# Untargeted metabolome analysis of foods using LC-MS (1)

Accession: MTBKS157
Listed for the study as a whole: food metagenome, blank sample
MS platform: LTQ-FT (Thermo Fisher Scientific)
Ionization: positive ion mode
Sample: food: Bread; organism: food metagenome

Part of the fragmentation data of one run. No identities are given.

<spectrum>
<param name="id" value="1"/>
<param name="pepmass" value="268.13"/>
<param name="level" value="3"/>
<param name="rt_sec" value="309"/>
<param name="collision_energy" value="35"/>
<masses>252.2420 212.1268</masses>
<heights>9 100</heights>
</spectrum>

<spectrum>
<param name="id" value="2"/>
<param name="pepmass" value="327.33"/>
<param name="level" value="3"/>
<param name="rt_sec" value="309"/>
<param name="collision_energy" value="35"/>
<masses>162.2809 127.0166</masses>
<heights>24 100</heights>
</spectrum>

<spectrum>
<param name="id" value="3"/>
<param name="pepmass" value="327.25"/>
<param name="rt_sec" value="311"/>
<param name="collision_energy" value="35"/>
<masses>309.1621 291.2959 251.1283 229.1105 228.1296 215.1925 183.1274 174.9993 126.9174 109.0208</masses>
<heights>35 11 76 28 9 7 13 8 100 9</heights>
</spectrum>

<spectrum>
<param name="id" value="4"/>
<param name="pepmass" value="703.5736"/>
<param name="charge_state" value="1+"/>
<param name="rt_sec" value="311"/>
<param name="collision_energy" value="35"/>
<masses>694.4073 433.3326 209.2904</masses>
<heights>100 30 81</heights>
</spectrum>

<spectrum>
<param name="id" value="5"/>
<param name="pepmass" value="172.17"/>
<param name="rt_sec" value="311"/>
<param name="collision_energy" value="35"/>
<masses>154.0659 144.0383 130.9335 129.9419 126.0987 112.8656 111.9658 111.0482 97.9103</masses>
<heights>76 6 100 5 19 6 4 2 10</heights>
</spectrum>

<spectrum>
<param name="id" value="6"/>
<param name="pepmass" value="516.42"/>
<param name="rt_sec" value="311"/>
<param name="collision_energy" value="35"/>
<masses>488.8608 460.9538 457.0260 435.8359 383.2435 357.8586 355.2814 327.3465 271.3162 243.1293</masses>
<heights>25 6 7 17 15 10 100 39 23 11</heights>
</spectrum>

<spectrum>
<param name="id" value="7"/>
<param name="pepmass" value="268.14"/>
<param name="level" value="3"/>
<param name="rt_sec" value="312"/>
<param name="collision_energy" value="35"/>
<masses>252.1271 212.0737</masses>
<heights>8 100</heights>
</spectrum>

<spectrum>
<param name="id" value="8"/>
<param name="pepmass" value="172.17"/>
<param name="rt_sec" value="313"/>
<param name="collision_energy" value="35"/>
<masses>153.9859 150.8193 144.0511 141.9498</masses>
<heights>100 41 54 38</heights>
</spectrum>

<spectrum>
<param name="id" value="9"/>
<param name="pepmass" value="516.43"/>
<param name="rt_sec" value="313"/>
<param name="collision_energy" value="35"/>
<masses>488.7275 469.9929 452.2618 426.9136 419.9677 411.4932 383.4326 355.3326 327.3971 299.3100</masses>
<heights>10 16 9 17 9 69 29 100 43 20</heights>
</spectrum>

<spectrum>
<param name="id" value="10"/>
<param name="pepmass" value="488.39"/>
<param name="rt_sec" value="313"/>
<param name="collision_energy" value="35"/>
<masses>477.1393 428.2443 400.3959 348.3575 327.2966 299.0914 271.3007 243.2473</masses>
<heights>11 5 13 11 100 6 10 5</heights>
</spectrum>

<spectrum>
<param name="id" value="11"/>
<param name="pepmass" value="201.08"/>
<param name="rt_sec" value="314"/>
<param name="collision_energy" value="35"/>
<masses>182.9551 165.1234 159.8874 156.8680 154.9073 128.9013</masses>
<heights>100 2 14 3 14 3</heights>
</spectrum>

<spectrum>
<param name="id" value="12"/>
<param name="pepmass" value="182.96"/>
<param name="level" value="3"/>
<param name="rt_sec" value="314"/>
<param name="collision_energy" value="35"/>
<masses>165.0304 155.0573 140.9091 138.8210 136.9436 128.9397 126.9080 122.9127 111.0207 94.9257</masses>
<heights>100 17 45 9 4 7 8 7 7 4</heights>
</spectrum>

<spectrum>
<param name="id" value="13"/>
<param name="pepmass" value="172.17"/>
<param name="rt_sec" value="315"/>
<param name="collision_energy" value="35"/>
<masses>154.8947 153.9715 151.0952 148.8377 148.1836 144.0624 130.8873 125.9545 88.9433 85.8765</masses>
<heights>9 74 11 4 5 14 100 34 3 4</heights>
</spectrum>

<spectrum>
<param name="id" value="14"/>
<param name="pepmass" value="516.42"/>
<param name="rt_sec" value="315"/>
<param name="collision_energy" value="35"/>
<masses>498.2282 495.9429 477.9472 470.1071 435.1246 411.4381 383.0618 327.0831 299.3298 278.3443</masses>
<heights>16 38 7 9 9 100 23 58 53 13</heights>
</spectrum>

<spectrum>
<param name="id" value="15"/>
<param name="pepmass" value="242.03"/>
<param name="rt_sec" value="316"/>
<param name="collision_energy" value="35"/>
<masses>225.1291 224.0655 200.9318 196.0683 183.0115 182.0087 141.9841 114.0869 99.8846</masses>
<heights>20 8 100 3 3 7 4 3 2</heights>
</spectrum>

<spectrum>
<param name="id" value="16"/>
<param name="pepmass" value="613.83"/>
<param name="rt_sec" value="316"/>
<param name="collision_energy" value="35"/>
<masses>596.3710 577.9534 572.6505 565.4238 554.0769 544.6891 520.3315 431.9296 334.9406</masses>
<heights>100 94 83 30 17 40 73 20 69</heights>
</spectrum>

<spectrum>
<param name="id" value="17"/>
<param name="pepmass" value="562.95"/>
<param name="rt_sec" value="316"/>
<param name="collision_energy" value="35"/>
<masses>524.7334 516.7788 516.1617 513.8112 503.4758 492.0253 401.3954</masses>
<heights>38 26 52 52 72 100 35</heights>
</spectrum>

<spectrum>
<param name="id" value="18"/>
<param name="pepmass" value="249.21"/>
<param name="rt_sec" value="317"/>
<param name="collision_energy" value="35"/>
<masses>231.0446 228.0666 220.9475 220.2325 204.9309 203.0046 193.0386 174.8278 172.9335 114.9019</masses>
<heights>24 2 5 2 3 18 5 10 100 32</heights>
</spectrum>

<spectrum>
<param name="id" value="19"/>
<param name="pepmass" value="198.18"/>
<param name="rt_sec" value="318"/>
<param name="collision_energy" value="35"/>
<masses>179.9860 169.9750 156.8729 138.0549 128.0807 114.1109 96.9989 92.9578 83.0403 80.9086</masses>
<heights>100 61 72 26 41 35 70 20 33 38</heights>
</spectrum>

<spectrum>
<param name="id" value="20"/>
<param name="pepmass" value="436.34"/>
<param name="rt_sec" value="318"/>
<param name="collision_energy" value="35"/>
<masses>426.5196 418.4684 407.8525 399.8557 391.2694 390.6560 337.8919 278.9018 271.0424</masses>
<heights>4 3 7 3 100 61 6 6 3</heights>
</spectrum>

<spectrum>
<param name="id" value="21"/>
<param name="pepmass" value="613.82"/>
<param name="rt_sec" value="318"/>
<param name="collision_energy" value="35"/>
<masses>595.3611 567.8649 460.4550 432.2338 406.7178</masses>
<heights>26 26 100 44 53</heights>
</spectrum>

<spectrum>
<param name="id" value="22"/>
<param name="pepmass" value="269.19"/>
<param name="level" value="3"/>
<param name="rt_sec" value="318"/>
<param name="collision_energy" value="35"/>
<masses>253.2682 213.1591 212.2047 176.7657</masses>
<heights>5 100 58 5</heights>
</spectrum>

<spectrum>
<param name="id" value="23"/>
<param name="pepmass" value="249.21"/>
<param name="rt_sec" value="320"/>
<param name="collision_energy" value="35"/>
<masses>230.9372 220.8288 213.0218 203.0279 190.9557 189.1312 174.8159 172.9560 158.9243 116.8818</masses>
<heights>21 10 3 17 3 4 18 100 6 11</heights>
</spectrum>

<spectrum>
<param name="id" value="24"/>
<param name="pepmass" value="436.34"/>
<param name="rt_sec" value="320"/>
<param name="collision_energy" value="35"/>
<masses>400.3074 394.8563 391.0492</masses>
<heights>3 8 100</heights>
</spectrum>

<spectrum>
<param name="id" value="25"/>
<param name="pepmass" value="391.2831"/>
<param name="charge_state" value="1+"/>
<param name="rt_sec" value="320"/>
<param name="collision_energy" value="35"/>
<masses>361.1361 360.1361 351.0231 279.9282 279.0370 261.7831 167.8002 166.9821 149.9937 148.8904</masses>
<heights>11 20 11 100 34 22 24 55 34 85</heights>
</spectrum>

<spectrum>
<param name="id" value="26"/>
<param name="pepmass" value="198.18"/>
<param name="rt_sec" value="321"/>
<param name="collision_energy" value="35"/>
<masses>180.0656 163.1671 156.9986 121.0273 111.0577 97.0535 94.9438 92.9968 82.9912 79.0002</masses>
<heights>100 26 68 42 30 33 31 44 33 20</heights>
</spectrum>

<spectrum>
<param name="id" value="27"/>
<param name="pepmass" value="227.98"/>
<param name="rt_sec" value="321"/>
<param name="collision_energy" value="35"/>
<masses>211.1145 210.1534 209.0591 200.1312 186.8980 182.0574 154.0840</masses>
<heights>4 20 8 11 100 6 3</heights>
</spectrum>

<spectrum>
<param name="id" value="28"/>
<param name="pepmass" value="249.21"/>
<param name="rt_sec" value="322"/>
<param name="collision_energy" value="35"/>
<masses>231.0449 220.7700 207.0637 205.0969 202.9720 174.8596 172.9239 158.8516 116.9921 114.9226</masses>
<heights>17 8 5 5 8 13 100 4 5 28</heights>
</spectrum>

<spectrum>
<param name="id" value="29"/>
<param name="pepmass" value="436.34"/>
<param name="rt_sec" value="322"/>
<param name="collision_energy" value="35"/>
<masses>426.8823 418.7444 413.7949 394.8508 390.9997 348.0558 260.2454 149.0464</masses>
<heights>2 4 5 2 100 2 3 3</heights>
</spectrum>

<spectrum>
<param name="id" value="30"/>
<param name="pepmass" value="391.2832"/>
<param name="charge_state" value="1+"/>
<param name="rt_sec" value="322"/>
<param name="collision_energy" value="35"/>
<masses>373.9949 316.2335 279.8190 279.0624 260.1923 166.9213 149.0398</masses>
<heights>34 43 59 22 34 80 100</heights>
</spectrum>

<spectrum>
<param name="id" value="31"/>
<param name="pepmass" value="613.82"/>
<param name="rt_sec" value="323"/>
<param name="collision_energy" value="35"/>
<masses>603.7584 587.0609 572.3127 571.5765 566.8812 542.7507 483.1779 477.7914</masses>
<heights>33 76 100 94 22 75 22 18</heights>
</spectrum>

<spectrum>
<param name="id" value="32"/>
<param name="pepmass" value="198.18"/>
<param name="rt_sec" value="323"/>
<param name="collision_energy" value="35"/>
<masses>181.1178 180.1179 170.0159 121.0693 106.9033 99.9461 96.9908 95.0304 92.9666 82.9140</masses>
<heights>35 100 38 65 42 29 78 30 31 67</heights>
</spectrum>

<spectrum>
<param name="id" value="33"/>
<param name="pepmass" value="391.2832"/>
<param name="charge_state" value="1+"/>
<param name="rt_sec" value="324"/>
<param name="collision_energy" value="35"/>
<masses>373.9008 350.8671 302.1721 297.2679 279.9465 279.0905 167.9572 167.0055 150.0107 148.9428</masses>
<heights>11 10 11 22 100 50 11 73 78 96</heights>
</spectrum>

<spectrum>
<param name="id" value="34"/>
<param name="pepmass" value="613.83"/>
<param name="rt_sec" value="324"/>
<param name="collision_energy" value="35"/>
<masses>606.0435 596.2633 575.2653 560.8687 551.3938 501.3240 467.7793 339.1565</masses>
<heights>72 88 18 21 100 52 54 97</heights>
</spectrum>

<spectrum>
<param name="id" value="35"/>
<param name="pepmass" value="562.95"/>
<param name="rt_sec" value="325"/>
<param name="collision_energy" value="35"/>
<masses>544.2225 536.8413 524.2612 503.4827 483.7042 476.8198 473.8270 463.5201 438.0258 214.2431</masses>
<heights>35 100 95 45 20 27 22 82 45 24</heights>
</spectrum>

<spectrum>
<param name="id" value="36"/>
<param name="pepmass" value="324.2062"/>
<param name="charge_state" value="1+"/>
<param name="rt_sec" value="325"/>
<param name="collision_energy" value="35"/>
<masses>309.3427 306.9749 269.2275 268.0997 213.1913 211.9954</masses>
<heights>3 3 100 22 3 3</heights>
</spectrum>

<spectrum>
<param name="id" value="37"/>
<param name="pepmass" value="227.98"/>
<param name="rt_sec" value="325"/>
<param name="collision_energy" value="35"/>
<masses>210.1531 209.1814 200.0595 199.0364 192.2033 186.9440 182.1908</masses>
<heights>14 5 12 2 2 100 2</heights>
</spectrum>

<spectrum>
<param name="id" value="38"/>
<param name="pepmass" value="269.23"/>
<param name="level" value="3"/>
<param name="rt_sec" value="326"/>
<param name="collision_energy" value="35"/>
<masses>253.2138 213.1133 212.0154 184.9803</masses>
<heights>11 100 36 3</heights>
</spectrum>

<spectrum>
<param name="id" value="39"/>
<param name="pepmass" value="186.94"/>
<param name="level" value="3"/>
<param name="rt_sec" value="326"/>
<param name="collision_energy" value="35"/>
<masses>163.8189 156.9563 145.8006 142.8668 140.8371 130.9846 124.7345 114.8365 96.8828</masses>
<heights>11 2 100 37 3 4 40 15 19</heights>
</spectrum>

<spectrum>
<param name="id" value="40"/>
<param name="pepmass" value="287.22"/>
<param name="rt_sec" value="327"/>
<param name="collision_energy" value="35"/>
<masses>269.1697 246.0087 241.0350 198.8880 196.8301 176.2007 170.1080 161.2046</masses>
<heights>48 17 69 100 40 41 56 27</heights>
</spectrum>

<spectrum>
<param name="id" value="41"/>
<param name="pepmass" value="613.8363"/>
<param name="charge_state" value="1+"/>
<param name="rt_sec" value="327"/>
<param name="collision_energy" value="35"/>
<masses>365.0068</masses>
<heights>100</heights>
</spectrum>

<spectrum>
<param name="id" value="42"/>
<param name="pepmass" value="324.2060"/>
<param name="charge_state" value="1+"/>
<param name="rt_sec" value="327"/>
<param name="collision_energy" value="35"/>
<masses>307.0809 288.8651 269.1299 268.1197 213.0981</masses>
<heights>3 3 100 26 3</heights>
</spectrum>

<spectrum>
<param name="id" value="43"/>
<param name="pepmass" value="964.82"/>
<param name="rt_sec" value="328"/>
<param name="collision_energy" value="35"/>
<masses>928.3807 920.8366 716.8474 685.6747 684.5694 683.5677 537.5234 522.4675 521.6243</masses>
<heights>18 19 7 27 100 28 18 10 37</heights>
</spectrum>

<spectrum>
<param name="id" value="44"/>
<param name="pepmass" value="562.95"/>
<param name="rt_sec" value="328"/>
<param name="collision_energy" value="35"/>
<masses>544.8023 534.4822 527.1513 521.2435 518.1412 517.0399 491.1529 418.8095 416.1143</masses>
<heights>100 10 50 11 52 18 9 21 21</heights>
</spectrum>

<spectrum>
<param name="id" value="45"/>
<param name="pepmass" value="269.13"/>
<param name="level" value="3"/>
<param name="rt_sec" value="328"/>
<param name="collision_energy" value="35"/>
<masses>253.2675 213.1438 212.1308</masses>
<heights>8 100 36</heights>
</spectrum>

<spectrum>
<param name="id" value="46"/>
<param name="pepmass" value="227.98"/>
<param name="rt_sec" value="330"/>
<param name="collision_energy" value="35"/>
<masses>211.0346 210.0309 199.9447 192.0059 186.8712 182.1163 156.1545 130.0384 109.0482 98.9111</masses>
<heights>8 21 9 10 100 6 4 5 3 3</heights>
</spectrum>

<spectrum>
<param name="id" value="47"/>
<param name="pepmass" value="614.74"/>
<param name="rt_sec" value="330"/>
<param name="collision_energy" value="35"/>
<masses>596.9700 596.3470 544.7899 509.4936 495.3834 481.2265 453.0743 355.1396 341.1393 320.8729</masses>
<heights>50 100 62 44 33 58 63 67 67 91</heights>
</spectrum>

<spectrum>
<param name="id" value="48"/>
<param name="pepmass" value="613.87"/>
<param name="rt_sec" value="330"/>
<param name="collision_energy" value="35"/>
<masses>595.9952 557.3532 541.4244 524.3198 483.3483 220.9037</masses>
<heights>100 14 44 71 13 14</heights>
</spectrum>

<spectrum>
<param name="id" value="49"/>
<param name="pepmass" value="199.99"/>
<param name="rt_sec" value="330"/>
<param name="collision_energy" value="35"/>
<masses>182.1496 176.9369 158.8736 156.8452 154.1617 137.0975 125.8613 111.9869 101.9022 84.0793</masses>
<heights>23 3 100 2 17 2 2 3 4 5</heights>
</spectrum>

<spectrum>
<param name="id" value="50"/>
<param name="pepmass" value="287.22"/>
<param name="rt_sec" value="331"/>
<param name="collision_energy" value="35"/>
<masses>271.1830 269.0973 267.0228 241.2522 230.1053 225.1187 213.9876 211.2053 199.1071 188.9560</masses>
<heights>22 97 19 21 25 31 20 26 100 60</heights>
</spectrum>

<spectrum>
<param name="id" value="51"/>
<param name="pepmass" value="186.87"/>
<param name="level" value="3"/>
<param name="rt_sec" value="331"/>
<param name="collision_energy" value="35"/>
<masses>168.9803 163.9264 145.8878 142.9293 131.0049 124.8698 114.8224 96.9225 80.9087</masses>
<heights>27 4 100 68 6 34 59 14 2</heights>
</spectrum>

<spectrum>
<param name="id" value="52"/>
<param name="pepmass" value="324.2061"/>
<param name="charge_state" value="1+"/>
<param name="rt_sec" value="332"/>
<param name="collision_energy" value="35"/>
<masses>268.1515</masses>
<heights>100</heights>
</spectrum>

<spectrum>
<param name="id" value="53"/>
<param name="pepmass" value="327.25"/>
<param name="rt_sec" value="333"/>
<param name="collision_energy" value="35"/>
<masses>313.8354 270.2958 250.9242 232.9710 229.0818 227.8431 214.1134 174.8698 162.8788 132.9272</masses>
<heights>8 13 100 22 14 9 15 7 7 9</heights>
</spectrum>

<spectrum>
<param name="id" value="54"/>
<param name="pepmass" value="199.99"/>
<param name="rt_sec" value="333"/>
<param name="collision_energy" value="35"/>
<masses>183.0245 182.1306 172.1178 164.0373 158.8718 156.0406 154.0712 108.0085 95.1010 93.0151</masses>
<heights>6 47 6 3 100 4 4 3 5 4</heights>
</spectrum>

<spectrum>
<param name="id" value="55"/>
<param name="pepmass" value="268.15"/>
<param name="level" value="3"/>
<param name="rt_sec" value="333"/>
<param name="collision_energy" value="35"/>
<masses>252.1579 212.1357</masses>
<heights>7 100</heights>
</spectrum>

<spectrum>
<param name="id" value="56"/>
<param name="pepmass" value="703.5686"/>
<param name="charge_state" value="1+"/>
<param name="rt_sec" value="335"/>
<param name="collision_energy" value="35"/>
<masses>686.2068 685.1697 676.2495 673.8351 668.0023 658.4783 652.5359 580.5388 577.8281 298.2062</masses>
<heights>36 100 29 8 27 30 22 18 8 33</heights>
</spectrum>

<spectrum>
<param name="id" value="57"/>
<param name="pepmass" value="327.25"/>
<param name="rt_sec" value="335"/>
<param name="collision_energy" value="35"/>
<masses>286.1362 281.2536 250.9455 215.1237 213.2250 211.0822 175.0978 153.1921 126.9606 108.9163</masses>
<heights>18 10 100 32 14 9 8 10 92 12</heights>
</spectrum>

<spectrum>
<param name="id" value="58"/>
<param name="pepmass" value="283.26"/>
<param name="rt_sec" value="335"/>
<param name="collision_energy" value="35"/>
<masses>268.0531 265.2454 259.9368 247.3009 241.9111 237.0829 191.0719 177.0296 149.0134 134.9870</masses>
<heights>4 100 4 27 83 6 5 5 5 13</heights>
</spectrum>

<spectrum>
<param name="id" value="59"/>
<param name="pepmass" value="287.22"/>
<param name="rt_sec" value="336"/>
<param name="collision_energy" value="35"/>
<masses>269.0050 246.1913 244.0621 225.1443 221.1984 217.8083 199.1350 187.1580 151.1262 110.9562</masses>
<heights>100 46 8 11 9 7 20 7 6 17</heights>
</spectrum>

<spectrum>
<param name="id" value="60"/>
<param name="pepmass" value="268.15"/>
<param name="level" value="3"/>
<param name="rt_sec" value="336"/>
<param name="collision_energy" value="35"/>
<masses>252.2442 212.0688</masses>
<heights>6 100</heights>
</spectrum>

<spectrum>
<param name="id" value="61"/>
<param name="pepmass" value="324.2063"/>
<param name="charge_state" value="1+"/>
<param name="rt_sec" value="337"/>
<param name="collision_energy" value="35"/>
<masses>268.1291 212.1000</masses>
<heights>100 2</heights>
</spectrum>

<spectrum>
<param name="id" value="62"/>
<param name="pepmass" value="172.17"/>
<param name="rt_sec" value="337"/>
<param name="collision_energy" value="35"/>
<masses>155.0681 154.0845 143.8384 130.9171 129.9789 126.0145 124.1626 115.8981 113.0767 97.9787</masses>
<heights>18 79 8 100 9 18 6 3 8 4</heights>
</spectrum>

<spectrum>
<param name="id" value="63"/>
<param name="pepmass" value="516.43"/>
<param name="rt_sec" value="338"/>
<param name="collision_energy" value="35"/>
<masses>498.9049 497.5182 488.9869 470.9096 411.3419 388.1008 355.2360 327.3228 299.3688 243.0105</masses>
<heights>3 6 13 12 37 2 100 28 50 17</heights>
</spectrum>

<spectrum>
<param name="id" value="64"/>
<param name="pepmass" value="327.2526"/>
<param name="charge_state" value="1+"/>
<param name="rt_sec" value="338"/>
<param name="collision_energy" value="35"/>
<masses>313.0863 309.2450 286.1777 284.8319 273.3273 250.9826 229.1874 216.0951 215.0077 126.8786</masses>
<heights>21 16 14 10 11 90 13 14 14 100</heights>
</spectrum>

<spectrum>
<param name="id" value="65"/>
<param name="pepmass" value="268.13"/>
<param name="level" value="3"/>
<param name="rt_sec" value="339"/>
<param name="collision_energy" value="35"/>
<masses>252.0579 212.1464 120.8752</masses>
<heights>4 100 3</heights>
</spectrum>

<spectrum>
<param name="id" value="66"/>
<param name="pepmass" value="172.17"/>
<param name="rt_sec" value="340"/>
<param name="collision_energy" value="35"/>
<masses>163.0026 159.8675 155.1683 153.9563 130.8477 129.8297 126.9990 125.9456 70.0087</masses>
<heights>7 8 6 67 100 20 8 29 9</heights>
</spectrum>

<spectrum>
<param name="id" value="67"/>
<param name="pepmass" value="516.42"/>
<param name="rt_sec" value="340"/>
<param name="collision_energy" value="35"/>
<masses>499.2731 483.7001 470.0450 417.9504 411.3416 355.8031 355.1472 341.2449 270.9855 214.9763</masses>
<heights>24 20 59 14 61 13 100 13 84 17</heights>
</spectrum>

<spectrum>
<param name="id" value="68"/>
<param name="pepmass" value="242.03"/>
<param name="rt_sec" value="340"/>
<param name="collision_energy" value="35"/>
<masses>225.0352 224.0512 219.1708 213.9908 210.1866 200.8112 197.0139 196.1742 179.9375 179.1842</masses>
<heights>16 15 7 34 5 100 4 6 6 5</heights>
</spectrum>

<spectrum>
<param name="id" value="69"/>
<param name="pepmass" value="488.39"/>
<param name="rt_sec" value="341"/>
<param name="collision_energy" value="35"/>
<masses>479.9393 476.7990 470.3462 461.5505 383.3569 327.3104 299.3716 215.0894</masses>
<heights>4 6 3 3 7 100 2 3</heights>
</spectrum>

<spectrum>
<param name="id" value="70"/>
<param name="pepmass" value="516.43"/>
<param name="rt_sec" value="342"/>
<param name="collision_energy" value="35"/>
<masses>498.7032 493.1918 475.0667 472.1927 470.2809 411.4225 355.3732 327.3782 299.2701 271.2410</masses>
<heights>4 12 13 5 12 100 66 51 9 9</heights>
</spectrum>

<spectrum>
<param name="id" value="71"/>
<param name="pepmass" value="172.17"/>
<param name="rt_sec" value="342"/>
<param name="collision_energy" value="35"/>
<masses>153.9720 143.9494 130.8964 125.9960 123.9745 111.9905 107.9359 89.0539</masses>
<heights>31 8 100 14 2 5 2 4</heights>
</spectrum>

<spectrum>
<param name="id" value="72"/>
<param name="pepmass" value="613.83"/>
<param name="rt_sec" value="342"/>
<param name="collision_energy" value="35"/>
<masses>595.9815 592.3936 574.3176 551.5980 540.5705 419.9988 379.4479 284.7501 282.2072 189.8878</masses>
<heights>42 20 76 31 100 21 15 25 33 15</heights>
</spectrum>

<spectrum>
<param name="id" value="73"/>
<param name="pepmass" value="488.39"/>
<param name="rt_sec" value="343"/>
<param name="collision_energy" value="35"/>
<masses>478.9749 473.4226 471.4546 470.8201 452.8621 327.3011 271.2968</masses>
<heights>6 10 5 2 7 100 5</heights>
</spectrum>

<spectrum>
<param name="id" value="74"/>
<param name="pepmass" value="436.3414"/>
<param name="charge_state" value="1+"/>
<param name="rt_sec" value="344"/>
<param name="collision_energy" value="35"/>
<masses>406.8871 391.2010 279.1973 227.2459</masses>
<heights>2 100 5 2</heights>
</spectrum>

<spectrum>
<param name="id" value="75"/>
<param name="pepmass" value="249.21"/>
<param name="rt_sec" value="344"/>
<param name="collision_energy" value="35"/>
<masses>231.1231 221.1042 208.0664 188.8471 176.9376 175.0443 172.8938 158.9953 114.8819 100.9417</masses>
<heights>22 7 5 4 4 5 100 5 30 5</heights>
</spectrum>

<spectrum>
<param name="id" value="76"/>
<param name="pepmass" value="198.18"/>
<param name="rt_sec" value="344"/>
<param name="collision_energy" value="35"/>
<masses>180.0603 163.0004 156.8116 125.1054 120.8413 111.0069 106.8868 96.9626 82.9776 81.0218</masses>
<heights>83 27 100 25 35 37 49 53 64 64</heights>
</spectrum>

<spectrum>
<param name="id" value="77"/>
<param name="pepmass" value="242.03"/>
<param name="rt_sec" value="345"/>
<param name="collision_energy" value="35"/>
<masses>225.0208 224.1563 223.1111 221.0733 218.9776 213.9095 200.8126 195.9924 183.0938 131.1612</masses>
<heights>3 39 6 3 3 27 100 5 5 2</heights>
</spectrum>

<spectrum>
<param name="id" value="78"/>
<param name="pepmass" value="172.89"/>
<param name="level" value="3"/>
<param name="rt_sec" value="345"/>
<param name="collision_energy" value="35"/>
<masses>162.0786 114.9862 60.9843</masses>
<heights>66 100 100</heights>
</spectrum>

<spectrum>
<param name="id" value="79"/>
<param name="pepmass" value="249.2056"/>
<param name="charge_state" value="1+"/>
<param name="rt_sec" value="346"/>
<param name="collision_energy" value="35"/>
<masses>231.0216 220.9137 202.8425 193.0390 189.1567 174.8954 172.9469 159.0275 116.8794</masses>
<heights>18 6 8 8 3 3 100 2 9</heights>
</spectrum>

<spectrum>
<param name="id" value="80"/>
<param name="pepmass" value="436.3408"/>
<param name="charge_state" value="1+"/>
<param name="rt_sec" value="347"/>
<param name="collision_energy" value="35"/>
<masses>427.4246 419.0147 412.0511 391.2117 260.2912 149.0070</masses>
<heights>9 5 5 100 8 2</heights>
</spectrum>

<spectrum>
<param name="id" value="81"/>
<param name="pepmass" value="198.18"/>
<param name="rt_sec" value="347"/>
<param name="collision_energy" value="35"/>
<masses>181.0672 180.1751 168.1118 163.1709 161.0122 156.9245 153.1915 120.9471 97.0310 95.0804</masses>
<heights>14 100 15 10 10 29 14 29 23 14</heights>
</spectrum>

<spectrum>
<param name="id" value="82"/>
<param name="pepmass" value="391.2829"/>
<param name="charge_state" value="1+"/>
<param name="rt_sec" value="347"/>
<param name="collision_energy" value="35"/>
<masses>375.4626 348.4240 347.6788 316.1952 302.0986 280.0313 278.9808 167.1385 150.0504 149.0253</masses>
<heights>15 15 14 12 11 100 88 30 31 86</heights>
</spectrum>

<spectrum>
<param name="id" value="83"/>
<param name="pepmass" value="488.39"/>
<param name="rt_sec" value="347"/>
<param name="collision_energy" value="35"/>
<masses>467.8126 383.3137 327.3027</masses>
<heights>4 6 100</heights>
</spectrum>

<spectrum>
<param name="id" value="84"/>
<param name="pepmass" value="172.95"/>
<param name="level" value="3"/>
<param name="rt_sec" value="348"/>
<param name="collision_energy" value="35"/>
<masses>117.1094 115.0066 58.8155</masses>
<heights>47 72 100</heights>
</spectrum>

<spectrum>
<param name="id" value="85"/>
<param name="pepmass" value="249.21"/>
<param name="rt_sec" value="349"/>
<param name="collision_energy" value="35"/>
<masses>231.0022 220.9549 207.0361 192.9359 174.9772 172.9648 158.9105 116.8919 114.8387 100.9489</masses>
<heights>12 7 4 2 14 100 4 6 22 5</heights>
</spectrum>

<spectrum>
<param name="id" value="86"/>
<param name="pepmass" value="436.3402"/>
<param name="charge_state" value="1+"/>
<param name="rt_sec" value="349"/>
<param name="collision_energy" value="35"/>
<masses>418.1318 390.9968 370.3200</masses>
<heights>5 100 2</heights>
</spectrum>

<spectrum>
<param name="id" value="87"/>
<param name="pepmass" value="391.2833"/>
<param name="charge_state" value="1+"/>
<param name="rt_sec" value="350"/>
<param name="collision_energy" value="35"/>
<masses>385.8250 358.2738 350.2958 279.9324 265.1642 261.2441 167.9707 166.9055 149.9277 149.0089</masses>
<heights>22 10 11 71 11 39 15 25 56 100</heights>
</spectrum>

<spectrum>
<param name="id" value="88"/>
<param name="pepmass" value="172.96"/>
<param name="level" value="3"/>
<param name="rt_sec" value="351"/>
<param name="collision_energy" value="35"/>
<masses>117.0768 114.9795 114.3279 103.7487 100.5137</masses>
<heights>60 58 100 40 47</heights>
</spectrum>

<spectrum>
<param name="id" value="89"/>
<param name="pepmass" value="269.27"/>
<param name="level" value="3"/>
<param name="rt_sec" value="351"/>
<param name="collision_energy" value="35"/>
<masses>253.0740 213.1094 212.0827 108.0052</masses>
<heights>10 100 36 2</heights>
</spectrum>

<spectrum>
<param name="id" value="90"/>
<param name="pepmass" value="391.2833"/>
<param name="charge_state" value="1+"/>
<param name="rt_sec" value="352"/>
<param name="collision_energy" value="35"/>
<masses>372.1513 351.0869 347.3952 280.0679 279.1039 261.7490 261.0233 166.9785 149.9880 149.0091</masses>
<heights>12 15 18 90 57 17 37 51 100 87</heights>
</spectrum>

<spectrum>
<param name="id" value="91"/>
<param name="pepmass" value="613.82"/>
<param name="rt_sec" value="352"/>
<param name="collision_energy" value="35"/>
<masses>595.5106 583.4348 565.6797 396.9943</masses>
<heights>54 100 25 14</heights>
</spectrum>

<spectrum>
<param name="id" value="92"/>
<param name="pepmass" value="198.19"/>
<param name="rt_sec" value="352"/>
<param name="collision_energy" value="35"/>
<masses>180.1303 162.1747 156.8542 120.9931 97.0484 95.0811 93.1053 86.0312 82.9752 67.0109</masses>
<heights>52 50 100 70 59 97 20 59 71 37</heights>
</spectrum>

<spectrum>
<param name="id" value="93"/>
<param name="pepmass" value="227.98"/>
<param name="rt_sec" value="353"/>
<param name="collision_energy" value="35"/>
<masses>210.9126 210.1865 209.0738 200.0552 186.8522 182.1206 169.1594 157.1872 150.0701</masses>
<heights>2 11 3 14 100 3 2 6 4</heights>
</spectrum>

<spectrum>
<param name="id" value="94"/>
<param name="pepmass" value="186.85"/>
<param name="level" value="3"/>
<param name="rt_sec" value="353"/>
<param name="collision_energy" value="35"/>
<masses>145.9842 142.9455 135.7517 124.8898 114.8053 96.6621</masses>
<heights>100 23 7 95 94 23</heights>
</spectrum>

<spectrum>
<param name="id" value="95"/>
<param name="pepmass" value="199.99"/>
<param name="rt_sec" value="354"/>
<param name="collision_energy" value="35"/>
<masses>182.8964 182.0051 172.2159 158.9233 154.0126 142.0260 126.0407 68.9334</masses>
<heights>3 23 6 100 9 4 7 3</heights>
</spectrum>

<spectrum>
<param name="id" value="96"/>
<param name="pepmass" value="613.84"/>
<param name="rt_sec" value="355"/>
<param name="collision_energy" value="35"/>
<masses>595.5326 568.8526</masses>
<heights>80 100</heights>
</spectrum>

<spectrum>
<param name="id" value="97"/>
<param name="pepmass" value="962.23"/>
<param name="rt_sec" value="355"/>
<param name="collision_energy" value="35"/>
<masses>944.5979 943.6873 907.4599 868.8234</masses>
<heights>30 100 34 28</heights>
</spectrum>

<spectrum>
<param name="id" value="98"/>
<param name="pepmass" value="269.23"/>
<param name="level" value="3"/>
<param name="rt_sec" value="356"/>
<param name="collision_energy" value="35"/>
<masses>213.2137 212.0950</masses>
<heights>100 36</heights>
</spectrum>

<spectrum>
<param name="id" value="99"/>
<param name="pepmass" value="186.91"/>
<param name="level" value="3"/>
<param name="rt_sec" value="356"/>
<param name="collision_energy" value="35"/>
<masses>168.9291 163.9643 156.9108 145.9062 142.8829 137.7805 124.8846 114.8208 96.8714</masses>
<heights>13 4 3 100 18 3 45 63 29</heights>
</spectrum>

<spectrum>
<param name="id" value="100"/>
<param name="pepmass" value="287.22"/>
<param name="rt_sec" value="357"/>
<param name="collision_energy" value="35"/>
<masses>269.0881 265.0068 263.9621 258.8609 245.9796 209.1125 198.9240 187.0762 124.8884 108.8791</masses>
<heights>100 13 42 29 34 19 31 34 14 13</heights>
</spectrum>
